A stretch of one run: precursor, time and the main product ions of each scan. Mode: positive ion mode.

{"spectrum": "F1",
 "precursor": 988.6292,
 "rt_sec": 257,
 "peak_list": [[988.629, 100], [963.587, 1], [962.558, 1], [961.573, 1], [960.569, 4], [946.593, 1], [945.590, 2], [944.588, 2], [942.820, 1], [842.545, 1], [841.544, 2], [629.395, 1], [608.427, 1], [607.419, 1], [601.396, 1], [567.273, 1], [509.334, 1], [508.333, 1], [481.308, 1], [450.239, 1], [409.255, 2], [362.241, 1], [361.237, 2], [360.235, 7], [295.167, 1], [284.158, 1], [264.176, 1], [263.168, 2], [216.121, 1], [187.127, 1], [181.113, 1], [173.115, 1], [171.132, 1], [148.080, 1], [126.070, 1], [101.082, 1]]}

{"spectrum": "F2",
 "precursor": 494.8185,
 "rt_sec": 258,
 "peak_list": [[482.304, 28], [481.298, 64], [458.277, 16], [433.290, 22], [409.257, 34], [403.237, 16], [390.246, 16], [389.291, 18], [383.224, 24], [382.222, 100], [381.260, 31], [361.232, 18], [360.234, 46], [336.227, 17], [334.211, 21], [310.176, 54], [292.161, 27], [285.156, 35], [266.144, 17], [264.176, 17], [263.168, 43], [244.121, 22], [237.149, 19], [235.135, 38], [197.152, 27], [188.093, 20], [185.116, 25], [169.155, 86], [167.102, 23], [140.088, 22], [138.069, 16], [129.117, 53], [120.096, 65], [112.091, 22], [103.066, 23], [84.091, 22]]}

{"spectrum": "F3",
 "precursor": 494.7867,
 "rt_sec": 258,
 "peak_list": [[482.270, 21], [481.268, 59], [433.268, 29], [410.237, 19], [409.230, 29], [408.218, 16], [382.195, 50], [381.236, 21], [361.210, 16], [361.169, 18], [341.702, 20], [335.192, 19], [310.156, 32], [284.103, 16], [263.153, 31], [261.154, 17], [237.143, 21], [235.119, 36], [216.106, 17], [197.141, 40], [195.093, 16], [188.081, 31], [185.102, 16], [183.158, 19], [170.147, 26], [170.078, 16], [169.143, 100], [167.093, 19], [155.090, 17], [140.077, 26], [136.082, 19], [129.109, 90], [120.087, 84], [104.068, 17], [86.101, 16], [84.085, 35]]}

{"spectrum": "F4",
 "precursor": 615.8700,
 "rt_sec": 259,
 "peak_list": [[586.686, 14], [528.301, 10], [516.776, 9], [475.278, 9], [410.221, 9], [408.208, 9], [385.228, 13], [374.169, 9], [372.258, 12], [371.251, 11], [358.217, 10], [301.144, 11], [287.157, 9], [286.155, 34], [248.163, 10], [247.159, 31], [245.127, 100], [243.148, 11], [239.124, 10], [237.139, 9], [233.111, 9], [229.130, 9], [219.190, 9], [219.160, 15], [213.178, 10], [201.136, 17], [199.118, 13], [189.102, 9], [172.086, 12], [159.103, 11], [136.083, 17], [129.110, 27], [120.087, 53], [110.079, 9], [86.101, 16], [84.086, 20]]}

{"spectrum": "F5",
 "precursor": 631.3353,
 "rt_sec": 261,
 "peak_list": [[628.312, 27], [559.319, 50], [486.310, 27], [483.762, 30], [467.258, 27], [345.223, 28], [282.175, 29], [261.090, 36], [259.094, 38], [252.145, 31], [244.127, 64], [244.091, 28], [233.094, 70], [231.099, 28], [230.080, 29], [229.158, 43], [228.131, 34], [226.118, 43], [221.094, 27], [217.091, 27], [213.092, 32], [202.081, 31], [201.124, 45], [199.180, 56], [187.107, 28], [185.131, 49], [185.093, 41], [183.078, 29], [169.095, 31], [143.118, 28], [136.074, 30], [130.104, 43], [129.101, 100], [120.082, 62], [104.053, 48], [86.096, 53]]}

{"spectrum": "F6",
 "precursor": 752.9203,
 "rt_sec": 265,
 "peak_list": [[751.415, 5], [638.333, 5], [362.186, 4], [361.184, 21], [360.182, 100], [308.188, 10], [264.136, 8], [263.132, 58], [211.139, 6], [197.123, 5], [195.109, 6], [183.143, 5], [169.130, 6], [126.051, 5]]}

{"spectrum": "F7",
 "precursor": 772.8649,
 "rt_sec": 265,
 "peak_list": [[693.342, 14], [403.186, 9], [398.230, 23], [391.187, 13], [355.189, 9], [339.156, 9], [292.155, 11], [286.152, 14], [285.147, 84], [280.088, 9], [279.089, 19], [277.152, 9], [276.148, 28], [259.121, 10], [251.097, 43], [243.101, 15], [235.099, 12], [233.086, 11], [228.128, 30], [214.113, 20], [213.081, 11], [211.136, 10], [201.136, 15], [200.133, 63], [195.108, 11], [183.109, 13], [171.107, 47], [155.112, 15], [147.109, 9], [143.113, 48], [137.077, 17], [136.072, 100], [129.098, 62], [120.077, 21], [86.093, 11], [84.077, 11]]}

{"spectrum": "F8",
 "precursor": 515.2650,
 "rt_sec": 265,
 "peak_list": [[489.231, 23], [473.248, 48], [452.231, 29], [451.735, 39], [451.233, 38], [435.726, 22], [429.216, 27], [422.185, 22], [415.732, 24], [401.698, 35], [379.684, 35], [352.170, 24], [330.159, 27], [329.117, 34], [276.145, 21], [258.137, 29], [244.085, 40], [233.162, 27], [226.108, 24], [199.104, 26], [188.070, 24], [185.121, 24], [183.170, 23], [183.143, 44], [168.113, 26], [148.055, 42], [147.115, 28], [145.089, 27], [144.078, 23], [143.111, 28], [130.086, 22], [129.099, 100], [120.079, 31], [104.052, 22], [86.093, 33], [84.078, 34]]}

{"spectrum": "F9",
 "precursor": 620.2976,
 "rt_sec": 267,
 "peak_list": [[558.002, 20], [539.990, 65], [477.977, 19], [475.980, 15], [455.974, 17], [413.961, 15], [393.957, 11], [348.144, 17], [339.231, 17], [334.130, 12], [332.153, 8], [331.944, 10], [321.219, 8], [285.127, 8], [277.112, 9], [263.094, 21], [261.116, 10], [257.135, 9], [244.123, 10], [235.113, 35], [234.128, 8], [233.121, 16], [226.149, 27], [219.106, 24], [215.133, 9], [207.115, 16], [192.115, 8], [191.112, 51], [157.131, 9], [136.071, 13], [129.098, 60], [125.986, 8], [120.077, 100], [110.069, 10], [86.093, 10], [84.079, 9]]}

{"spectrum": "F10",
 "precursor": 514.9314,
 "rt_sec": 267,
 "peak_list": [[490.752, 29], [473.245, 25], [451.729, 29], [451.230, 43], [450.224, 27], [439.256, 25], [428.208, 25], [425.204, 30], [402.208, 24], [396.692, 32], [374.176, 33], [353.172, 34], [342.174, 27], [311.123, 24], [303.169, 30], [296.154, 26], [247.072, 28], [235.107, 26], [227.156, 29], [215.132, 35], [211.140, 45], [199.102, 31], [183.145, 100], [157.093, 34], [152.140, 33], [139.045, 34], [133.065, 25], [130.104, 46], [130.047, 31], [129.098, 30], [120.077, 47], [113.069, 24], [112.109, 25], [110.069, 55], [86.095, 40], [84.079, 24]]}

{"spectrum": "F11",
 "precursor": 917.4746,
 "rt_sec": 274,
 "peak_list": [[917.481, 42], [718.360, 44], [684.358, 25], [560.276, 32], [542.262, 34], [442.262, 34], [442.221, 29], [431.230, 30], [406.143, 64], [388.139, 31], [375.134, 25], [343.161, 29], [319.150, 29], [318.149, 66], [314.170, 30], [301.137, 36], [300.190, 29], [300.139, 100], [277.105, 35], [259.091, 68], [243.136, 28], [241.085, 32], [231.098, 36], [226.117, 35], [219.081, 69], [215.137, 36], [213.159, 26], [213.085, 36], [201.125, 28], [201.071, 57], [187.110, 29], [185.167, 38], [173.131, 26], [148.061, 33], [133.033, 24], [129.103, 93]]}

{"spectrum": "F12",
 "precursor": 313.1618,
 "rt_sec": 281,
 "peak_list": [[313.160, 100], [299.895, 6], [298.052, 8], [295.108, 6], [294.746, 6], [291.905, 6], [290.899, 6], [265.863, 5], [258.150, 14], [252.923, 6], [249.098, 6], [245.040, 5], [234.157, 6], [231.086, 5], [230.038, 5], [202.810, 6], [201.951, 5], [201.076, 5], [200.048, 6], [199.032, 6], [185.984, 5], [185.113, 9], [177.103, 6], [175.004, 5], [174.901, 6], [173.021, 5], [157.897, 6], [129.100, 9], [119.861, 5], [109.073, 5], [105.033, 10], [103.050, 5], [103.028, 5], [86.099, 7], [84.959, 10], [84.080, 6]]}

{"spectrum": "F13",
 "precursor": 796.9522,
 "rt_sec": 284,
 "peak_list": [[766.424, 25], [724.363, 21], [664.359, 42], [646.347, 25], [552.289, 23], [546.321, 25], [471.288, 20], [384.224, 58], [360.204, 30], [358.211, 29], [356.224, 36], [344.183, 21], [341.145, 98], [285.157, 100], [247.133, 21], [245.128, 78], [244.134, 21], [244.093, 25], [229.125, 24], [227.171, 24], [217.134, 29], [211.148, 30], [201.125, 28], [199.180, 33], [189.123, 24], [175.119, 20], [171.112, 25], [169.098, 23], [167.094, 20], [166.089, 22], [155.084, 24], [143.115, 26], [136.078, 31], [129.101, 30], [104.057, 25], [86.097, 48]]}

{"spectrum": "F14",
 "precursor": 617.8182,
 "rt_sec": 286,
 "peak_list": [[540.005, 68], [475.993, 43], [413.983, 17], [352.936, 18], [311.943, 18], [302.218, 22], [287.146, 17], [251.085, 29], [244.129, 18], [243.119, 24], [231.062, 17], [229.118, 21], [226.117, 26], [219.146, 43], [219.116, 19], [211.150, 18], [188.099, 17], [187.106, 35], [186.125, 21], [183.114, 27], [179.032, 32], [177.111, 26], [174.074, 22], [170.024, 17], [159.080, 18], [152.072, 17], [148.059, 19], [144.083, 24], [139.051, 32], [136.073, 19], [133.085, 33], [129.103, 54], [121.086, 18], [120.080, 100], [110.072, 20], [104.054, 19]]}

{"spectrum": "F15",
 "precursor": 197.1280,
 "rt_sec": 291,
 "peak_list": [[197.127, 10], [194.939, 9], [191.083, 12], [184.977, 9], [182.029, 10], [180.981, 11], [176.968, 9], [175.970, 27], [174.973, 100], [168.024, 10], [163.957, 12], [163.065, 10], [158.978, 14], [157.024, 9], [156.961, 69], [154.071, 10], [153.064, 12], [152.055, 9], [146.005, 8], [145.981, 10], [144.039, 12], [140.958, 9], [138.951, 45], [137.023, 9], [134.940, 9], [133.099, 11], [129.068, 12], [124.108, 11], [120.953, 16], [120.086, 12], [118.899, 9], [118.019, 11], [111.062, 16], [105.968, 11], [96.084, 9], [93.036, 13]]}

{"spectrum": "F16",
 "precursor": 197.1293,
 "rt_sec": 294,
 "peak_list": [[192.990, 9], [189.145, 9], [183.068, 9], [176.028, 8], [175.971, 14], [174.973, 100], [170.037, 8], [162.892, 8], [161.015, 9], [160.013, 9], [157.962, 15], [156.960, 66], [154.072, 14], [149.105, 10], [147.054, 9], [144.042, 28], [140.985, 10], [138.951, 29], [137.052, 11], [136.936, 9], [136.060, 8], [123.950, 8], [123.079, 11], [120.957, 9], [116.931, 8], [109.058, 10], [108.082, 9], [108.068, 13], [107.056, 8], [105.068, 8], [99.059, 13], [95.058, 8], [93.071, 11], [80.931, 8], [80.030, 11], [48.033, 8]]}

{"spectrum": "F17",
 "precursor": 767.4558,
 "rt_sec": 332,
 "peak_list": [[442.379, 43], [441.372, 70], [425.371, 18], [424.363, 51], [423.362, 100], [405.353, 21], [383.330, 20], [341.716, 18], [261.223, 21], [255.209, 20], [233.192, 25], [221.193, 21], [220.179, 19], [219.175, 34], [218.203, 18], [216.098, 27], [215.181, 29], [207.172, 25], [203.180, 79], [201.164, 26], [191.177, 24], [189.162, 20], [185.132, 19], [177.166, 20], [175.145, 22], [173.129, 19], [163.146, 41], [161.134, 38], [159.116, 22], [159.027, 27], [145.100, 20], [141.019, 46], [135.118, 23], [129.102, 42], [123.120, 35], [120.084, 27]]}

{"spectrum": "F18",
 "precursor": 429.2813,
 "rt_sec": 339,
 "peak_list": [[429.281, 100], [427.335, 11], [404.224, 11], [387.231, 10], [383.836, 10], [357.264, 10], [356.923, 10], [343.847, 12], [331.209, 14], [330.893, 13], [327.020, 10], [311.871, 10], [309.143, 9], [301.173, 9], [294.078, 10], [291.978, 11], [291.111, 13], [290.878, 10], [257.178, 12], [249.147, 11], [243.940, 10], [242.297, 10], [234.894, 11], [225.149, 14], [225.141, 15], [214.922, 13], [212.917, 10], [180.931, 9], [141.100, 10], [136.056, 11], [130.057, 13], [124.057, 10], [99.930, 11], [94.063, 10], [90.979, 12], [84.085, 11]]}

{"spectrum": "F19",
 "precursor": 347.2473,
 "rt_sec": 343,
 "peak_list": [[347.247, 100], [345.197, 8], [337.102, 7], [310.816, 8], [307.732, 6], [269.910, 7], [267.161, 7], [257.783, 6], [257.037, 6], [248.927, 7], [245.866, 6], [243.191, 12], [239.031, 8], [238.949, 8], [225.082, 7], [222.886, 6], [219.074, 7], [204.933, 6], [202.109, 8], [193.095, 6], [187.065, 6], [180.068, 9], [161.129, 7], [136.063, 7], [131.089, 6], [130.062, 8], [129.102, 9], [126.031, 7], [123.984, 7], [107.087, 7], [107.072, 6], [106.074, 14], [105.069, 60], [95.056, 8], [91.052, 8], [84.083, 7]]}

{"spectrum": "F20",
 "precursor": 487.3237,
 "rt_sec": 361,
 "peak_list": [[487.324, 100], [445.283, 17], [443.663, 8], [437.845, 7], [436.527, 7], [419.188, 7], [394.353, 7], [387.866, 8], [384.858, 6], [383.369, 6], [371.900, 7], [367.165, 6], [359.884, 8], [333.164, 7], [327.128, 6], [326.047, 9], [323.332, 9], [317.092, 7], [308.909, 8], [306.095, 8], [304.675, 8], [295.156, 7], [244.145, 6], [217.166, 7], [217.136, 8], [211.141, 7], [197.090, 8], [187.145, 7], [186.006, 10], [147.064, 7], [129.100, 7], [127.035, 6], [121.075, 7], [113.072, 7], [110.071, 7], [84.078, 7]]}

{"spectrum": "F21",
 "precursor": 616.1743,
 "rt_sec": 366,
 "peak_list": [[616.178, 100], [614.181, 12], [574.314, 12], [563.245, 12], [559.183, 20], [558.162, 31], [557.167, 57], [546.896, 12], [490.024, 12], [485.195, 12], [484.714, 15], [483.223, 12], [462.757, 12], [460.860, 15], [437.118, 13], [413.829, 12], [407.215, 15], [403.030, 14], [399.852, 13], [395.219, 12], [395.158, 12], [383.097, 14], [377.196, 13], [343.133, 15], [329.206, 14], [298.990, 13], [259.129, 12], [214.098, 12], [213.165, 19], [185.191, 12], [155.095, 12], [153.103, 12], [128.104, 12], [115.117, 15], [86.095, 13], [84.045, 13]]}

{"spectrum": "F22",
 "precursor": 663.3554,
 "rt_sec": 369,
 "peak_list": [[663.355, 100], [661.677, 1], [587.944, 1], [583.350, 1], [570.059, 1], [547.304, 1], [499.184, 1], [464.897, 1], [455.096, 1], [450.535, 1], [423.313, 1], [402.180, 1], [389.881, 1], [385.736, 1], [373.136, 1], [359.138, 1], [352.717, 1], [341.167, 1], [310.192, 1], [300.122, 1], [284.181, 1], [228.060, 1], [222.100, 1], [214.133, 1], [187.144, 1], [185.091, 1], [177.071, 1], [162.021, 1], [161.083, 1], [161.060, 1], [149.062, 1], [131.013, 1], [120.086, 1], [115.106, 1], [86.095, 2], [84.081, 1]]}

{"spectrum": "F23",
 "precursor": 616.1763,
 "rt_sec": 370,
 "peak_list": [[616.176, 100], [614.185, 11], [559.174, 12], [558.170, 23], [557.165, 18], [537.319, 9], [498.154, 9], [487.962, 10], [468.096, 8], [442.278, 10], [439.807, 10], [359.255, 9], [352.169, 9], [351.897, 9], [339.255, 11], [319.225, 8], [318.239, 29], [309.157, 8], [260.135, 8], [259.183, 8], [207.116, 11], [204.086, 11], [185.007, 9], [173.123, 8], [159.079, 8], [153.098, 8], [153.069, 8], [131.061, 9], [130.107, 9], [129.102, 18], [120.082, 17], [95.087, 9], [86.062, 12], [84.084, 10], [84.045, 9], [83.049, 9]]}

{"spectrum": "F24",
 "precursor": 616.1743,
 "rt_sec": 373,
 "peak_list": [[616.176, 100], [614.173, 14], [599.356, 10], [558.162, 17], [557.167, 26], [539.289, 11], [526.997, 9], [526.326, 9], [508.811, 8], [500.189, 9], [496.603, 10], [463.733, 10], [451.515, 9], [439.165, 9], [429.265, 10], [423.182, 10], [415.679, 10], [387.178, 10], [386.900, 8], [373.351, 10], [321.243, 8], [317.673, 10], [304.800, 9], [283.140, 11], [267.136, 11], [247.027, 9], [241.197, 9], [207.131, 10], [198.979, 9], [173.131, 13], [172.105, 9], [157.131, 8], [141.101, 9], [130.112, 10], [129.102, 16], [87.098, 10]]}

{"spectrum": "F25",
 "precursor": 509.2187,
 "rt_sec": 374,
 "peak_list": [[509.222, 54], [472.209, 16], [453.189, 71], [449.051, 14], [436.179, 19], [435.996, 14], [435.179, 87], [426.173, 27], [420.928, 14], [419.167, 15], [417.662, 14], [417.171, 90], [382.913, 22], [379.154, 38], [332.075, 25], [328.676, 15], [325.075, 14], [323.077, 68], [314.068, 19], [290.864, 22], [272.856, 19], [257.825, 14], [249.988, 15], [246.987, 21], [239.048, 20], [229.977, 17], [228.977, 100], [219.972, 22], [210.969, 67], [192.956, 26], [178.062, 14], [176.955, 14], [172.952, 42], [154.942, 54], [149.019, 15], [136.931, 72]]}

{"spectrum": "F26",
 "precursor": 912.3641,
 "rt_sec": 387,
 "peak_list": [[912.369, 13], [767.344, 6], [749.339, 6], [704.252, 6], [698.891, 5], [644.004, 7], [594.019, 7], [553.311, 6], [488.345, 6], [487.400, 6], [487.338, 18], [486.342, 32], [485.339, 100], [484.318, 6], [438.201, 7], [437.189, 25], [431.772, 6], [428.035, 7], [421.360, 6], [383.327, 6], [383.270, 18], [362.843, 5], [357.157, 7], [349.076, 9], [348.070, 55], [341.100, 6], [295.229, 9], [250.106, 5], [211.259, 6], [175.055, 6], [159.060, 25], [136.062, 23], [133.078, 10], [132.052, 6], [120.963, 5], [113.057, 6]]}

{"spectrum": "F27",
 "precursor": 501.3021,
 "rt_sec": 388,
 "peak_list": [[501.303, 100], [499.315, 5], [495.514, 5], [491.270, 4], [484.372, 4], [476.855, 4], [464.825, 5], [423.330, 4], [419.823, 4], [416.328, 5], [414.674, 4], [397.970, 4], [396.301, 5], [393.170, 4], [389.136, 4], [383.237, 4], [380.297, 4], [372.034, 5], [359.866, 4], [344.141, 6], [335.705, 4], [330.904, 5], [320.877, 4], [316.668, 4], [312.093, 4], [290.895, 4], [289.078, 4], [244.077, 4], [227.093, 4], [209.072, 4], [208.073, 4], [201.128, 5], [201.070, 5], [186.090, 4], [159.980, 4], [147.088, 5]]}

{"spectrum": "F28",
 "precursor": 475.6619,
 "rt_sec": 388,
 "peak_list": [[454.222, 14], [450.218, 12], [445.255, 11], [423.176, 12], [409.191, 17], [407.154, 16], [406.166, 17], [405.158, 22], [397.054, 22], [388.150, 12], [387.150, 18], [379.033, 21], [365.195, 12], [356.191, 13], [336.976, 12], [307.209, 11], [278.910, 13], [270.202, 15], [257.012, 12], [245.218, 13], [239.001, 14], [235.904, 12], [220.987, 24], [219.161, 12], [215.190, 13], [211.971, 11], [206.090, 16], [205.086, 100], [203.964, 11], [173.088, 11], [172.055, 12], [136.931, 17], [136.062, 95], [123.084, 13], [112.994, 12], [107.013, 14]]}

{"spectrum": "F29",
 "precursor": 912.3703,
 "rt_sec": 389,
 "peak_list": [[912.367, 11], [863.376, 7], [775.970, 7], [630.783, 7], [603.997, 6], [488.330, 6], [487.342, 10], [486.344, 40], [485.455, 6], [485.339, 100], [484.088, 6], [462.201, 6], [396.171, 7], [385.275, 7], [384.277, 7], [383.313, 7], [383.268, 20], [380.239, 6], [357.343, 6], [349.078, 9], [348.069, 47], [341.092, 9], [312.244, 7], [293.117, 6], [289.147, 8], [261.124, 7], [240.953, 6], [189.835, 6], [175.064, 7], [159.056, 6], [148.059, 6], [141.167, 7], [136.063, 21], [114.038, 6], [111.116, 7], [88.026, 6]]}

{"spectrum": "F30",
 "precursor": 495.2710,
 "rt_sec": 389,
 "peak_list": [[495.272, 100], [493.407, 5], [488.415, 6], [453.126, 5], [451.511, 5], [438.216, 6], [411.096, 5], [357.878, 5], [357.150, 9], [352.987, 5], [351.860, 6], [337.394, 6], [331.187, 5], [319.160, 6], [307.175, 6], [285.147, 5], [259.165, 9], [254.151, 9], [251.903, 5], [244.124, 5], [242.059, 5], [233.070, 7], [227.109, 6], [226.181, 5], [225.056, 5], [220.937, 5], [218.084, 5], [197.079, 5], [177.125, 5], [176.986, 5], [158.155, 5], [154.015, 6], [136.060, 6], [133.099, 6], [120.082, 10], [118.880, 6]]}

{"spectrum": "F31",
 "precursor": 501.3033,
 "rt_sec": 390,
 "peak_list": [[501.302, 100], [499.283, 20], [494.965, 11], [467.318, 16], [459.279, 10], [450.835, 13], [397.114, 11], [387.276, 14], [380.026, 11], [374.358, 12], [360.870, 12], [357.121, 13], [346.059, 11], [339.186, 11], [337.365, 12], [333.110, 10], [327.168, 13], [323.236, 10], [289.147, 11], [288.169, 11], [281.151, 12], [277.147, 10], [260.189, 14], [226.944, 12], [219.180, 10], [218.142, 12], [176.155, 13], [167.991, 11], [159.084, 10], [141.141, 10], [141.066, 11], [136.063, 22], [130.106, 10], [110.067, 10], [94.044, 13], [84.050, 15]]}

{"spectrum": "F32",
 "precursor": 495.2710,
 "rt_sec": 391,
 "peak_list": [[495.271, 100], [493.320, 4], [493.260, 10], [492.743, 4], [491.306, 5], [420.231, 4], [412.201, 4], [409.236, 5], [397.197, 4], [391.379, 4], [388.917, 5], [382.767, 5], [358.024, 4], [348.912, 4], [341.988, 4], [315.202, 6], [299.262, 6], [299.155, 4], [277.008, 5], [270.035, 5], [269.865, 4], [254.113, 4], [243.059, 4], [242.075, 4], [237.142, 4], [213.090, 7], [186.129, 6], [169.098, 4], [167.000, 4], [164.933, 4], [156.007, 4], [147.078, 4], [136.060, 4], [129.102, 4], [127.032, 5], [120.079, 4]]}

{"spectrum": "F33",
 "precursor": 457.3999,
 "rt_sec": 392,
 "peak_list": [[457.397, 97], [439.291, 15], [399.971, 19], [399.323, 23], [398.331, 19], [397.207, 15], [396.995, 15], [380.326, 18], [368.676, 15], [350.868, 15], [348.064, 18], [262.126, 26], [261.125, 59], [243.118, 23], [207.102, 76], [206.091, 22], [205.087, 93], [189.093, 25], [184.094, 34], [179.108, 35], [163.079, 21], [162.145, 16], [159.061, 39], [158.083, 36], [151.076, 33], [148.052, 21], [144.090, 16], [137.073, 22], [136.062, 100], [132.045, 17], [116.087, 16], [116.070, 48], [111.119, 15], [100.037, 16], [97.103, 17], [93.069, 26]]}

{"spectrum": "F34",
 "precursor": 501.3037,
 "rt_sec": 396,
 "peak_list": [[501.303, 100], [499.297, 1], [455.740, 1], [417.253, 1], [408.862, 1], [374.123, 1], [348.033, 1], [339.251, 1], [324.083, 1], [319.223, 1], [317.197, 1], [293.054, 1], [289.017, 1], [288.892, 1], [272.162, 1], [268.150, 1], [265.216, 1], [265.147, 1], [265.112, 1], [263.196, 1], [263.155, 1], [262.151, 4], [261.146, 15], [259.137, 1], [259.077, 1], [254.839, 1], [238.027, 1], [237.037, 1], [233.136, 1], [233.074, 1], [213.005, 1], [198.082, 1], [162.021, 1], [159.003, 1], [156.042, 1], [128.050, 1]]}

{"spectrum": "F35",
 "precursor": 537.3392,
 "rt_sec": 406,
 "peak_list": [[537.339, 100], [510.997, 9], [507.294, 15], [497.366, 9], [495.340, 15], [493.341, 12], [467.210, 16], [449.199, 15], [435.185, 15], [419.217, 9], [417.168, 11], [395.005, 9], [385.826, 10], [365.241, 9], [356.108, 10], [335.935, 10], [315.188, 9], [288.152, 10], [285.160, 10], [268.115, 11], [241.126, 11], [231.120, 9], [224.984, 10], [221.130, 9], [197.132, 9], [188.108, 11], [171.060, 10], [168.958, 13], [161.071, 9], [150.944, 30], [145.017, 9], [144.075, 9], [141.101, 10], [133.092, 9], [129.104, 9], [127.037, 9]]}

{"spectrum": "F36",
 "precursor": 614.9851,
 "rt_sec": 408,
 "peak_list": [[614.989, 100], [613.332, 12], [613.292, 11], [589.658, 11], [586.438, 10], [586.366, 10], [581.671, 14], [581.348, 26], [581.053, 11], [581.006, 53], [580.672, 69], [575.342, 11], [573.845, 19], [573.343, 27], [570.623, 10], [565.055, 14], [558.289, 11], [538.196, 14], [512.941, 12], [497.326, 11], [451.228, 13], [397.198, 12], [388.694, 11], [380.837, 10], [320.252, 16], [245.116, 10], [177.111, 18], [146.099, 10], [144.080, 11], [133.086, 17], [117.090, 11], [91.052, 12], [86.101, 11]]}

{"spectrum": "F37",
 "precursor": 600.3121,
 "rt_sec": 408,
 "peak_list": [[600.316, 56], [598.315, 21], [597.959, 18], [587.049, 14], [580.338, 13], [567.336, 13], [566.994, 31], [566.672, 18], [566.388, 12], [566.329, 39], [565.998, 100], [559.130, 14], [556.276, 11], [551.821, 35], [551.328, 32], [495.258, 11], [455.217, 12], [451.239, 12], [433.224, 12], [383.222, 14], [305.967, 11], [294.082, 12], [292.233, 14], [271.149, 14], [252.101, 12], [217.157, 12], [177.114, 30], [133.089, 17], [121.103, 12], [121.063, 14], [102.066, 11]]}

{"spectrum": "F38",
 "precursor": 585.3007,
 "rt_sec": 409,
 "peak_list": [[585.302, 97], [583.293, 24], [582.789, 15], [582.373, 43], [568.870, 14], [564.337, 12], [556.636, 13], [552.649, 15], [552.328, 15], [552.205, 12], [551.991, 23], [551.654, 72], [551.321, 100], [546.311, 12], [536.735, 15], [495.257, 14], [484.514, 14], [470.198, 16], [374.716, 13], [320.257, 23], [295.107, 12], [287.147, 22], [277.106, 13], [233.071, 15], [207.051, 11], [144.076, 20], [133.085, 13], [121.066, 16], [89.060, 14], [87.047, 16]]}

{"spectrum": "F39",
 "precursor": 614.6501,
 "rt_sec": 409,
 "peak_list": [[614.649, 100], [612.977, 12], [612.651, 25], [586.341, 10], [582.007, 12], [581.669, 18], [581.342, 25], [581.004, 63], [580.739, 10], [580.672, 59], [574.655, 8], [574.344, 8], [573.842, 12], [573.341, 19], [563.011, 9], [349.184, 8], [321.256, 26], [320.256, 61], [291.233, 20], [251.077, 11], [233.070, 10], [210.116, 12], [199.090, 8], [196.084, 8], [156.099, 8], [155.101, 8], [149.047, 8], [144.075, 19], [124.082, 20], [121.063, 8], [86.099, 8]]}

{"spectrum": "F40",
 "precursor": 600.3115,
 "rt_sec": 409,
 "peak_list": [[600.308, 90], [598.302, 11], [597.966, 19], [571.991, 8], [566.992, 10], [566.666, 25], [566.330, 100], [566.223, 8], [565.997, 48], [557.932, 14], [556.647, 8], [556.286, 9], [552.330, 14], [551.831, 24], [551.328, 22], [453.897, 9], [451.228, 12], [407.209, 8], [399.256, 9], [321.127, 11], [320.255, 37], [248.205, 11], [233.069, 13], [207.058, 8], [200.097, 10], [147.083, 12], [121.062, 11], [111.042, 8], [95.051, 8], [85.080, 9]]}

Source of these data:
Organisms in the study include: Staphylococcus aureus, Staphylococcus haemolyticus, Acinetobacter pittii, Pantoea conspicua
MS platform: maXis
Study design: Bacterial isolates from the International Space Station were extracted with 50% methanol and profiled by C18 LC-MS/MS in positive mode. The study pairs metabolomic data with metagenomes of each isolate. Runs include isolate samples, solvent and resuspension buffer blanks.
Sample: material: bacterial isolate extract; extract: 50% methanol; method: C18 reversed phase, positive mode, maXis Impact
Project: Metabolome vs Metagenome Project
Keywords: Bacteria, ISS
